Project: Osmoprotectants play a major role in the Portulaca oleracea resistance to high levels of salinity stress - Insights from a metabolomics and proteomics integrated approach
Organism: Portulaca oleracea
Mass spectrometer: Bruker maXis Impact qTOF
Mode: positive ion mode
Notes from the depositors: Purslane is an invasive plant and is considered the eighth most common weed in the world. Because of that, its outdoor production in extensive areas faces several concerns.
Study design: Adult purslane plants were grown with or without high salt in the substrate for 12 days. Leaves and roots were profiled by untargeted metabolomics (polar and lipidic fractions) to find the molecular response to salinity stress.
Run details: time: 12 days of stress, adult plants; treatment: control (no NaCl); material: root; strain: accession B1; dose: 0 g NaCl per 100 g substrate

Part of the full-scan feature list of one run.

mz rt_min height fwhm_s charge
315.2 0.07 6.1e3 5 -
331.2 0.07 5.7e3 3 -
317.2 0.07 4.2e3 3 -
959.9 0.07 2.8e3 2 1
336.3 0.08 3.8e4 1 1
287.2 0.08 2.3e4 1 1
305.3 0.08 1.7e4 1 1
447.3 0.08 1.3e4 2 1
548.5 0.08 1.0e4 2 1
307.2 0.08 8.5e3 4 1
329.2 0.08 7.5e3 2 1
309.3 0.08 7.3e3 1 1
475.4 0.08 7.2e3 1 -
368.4 0.08 7.0e3 2 1
376.4 0.08 6.5e3 1 -
419.3 0.08 6.3e3 2 1
389.4 0.08 5.9e3 1 -
387.4 0.08 5.6e3 1 1
694.1 0.08 5.4e3 3 1
357.3 0.08 5.3e3 1 -
332.3 0.08 5.1e3 1 -
316.3 0.08 5.0e3 1 -
1558.0 0.08 5.0e3 3 1
285.2 0.08 4.3e3 3 -
327.2 0.08 4.2e3 3 -
305.2 0.08 3.9e3 1 -
310.2 0.08 3.9e3 1 -
391.4 0.08 3.9e3 1 -
311.3 0.08 3.4e3 2 -
378.4 0.08 2.9e3 1 -
309.2 0.08 2.9e3 4 -
377.3 0.08 2.7e3 4 -
406.4 0.08 2.7e3 4 -
360.3 0.08 2.6e3 3 -
293.2 0.09 1.7e5 2 1
294.2 0.09 5.9e4 3 1
663.5 0.09 3.0e4 2 1
294.2 0.09 3.0e4 3 1
652.5 0.09 1.5e4 2 1
608.5 0.09 1.5e4 2 1
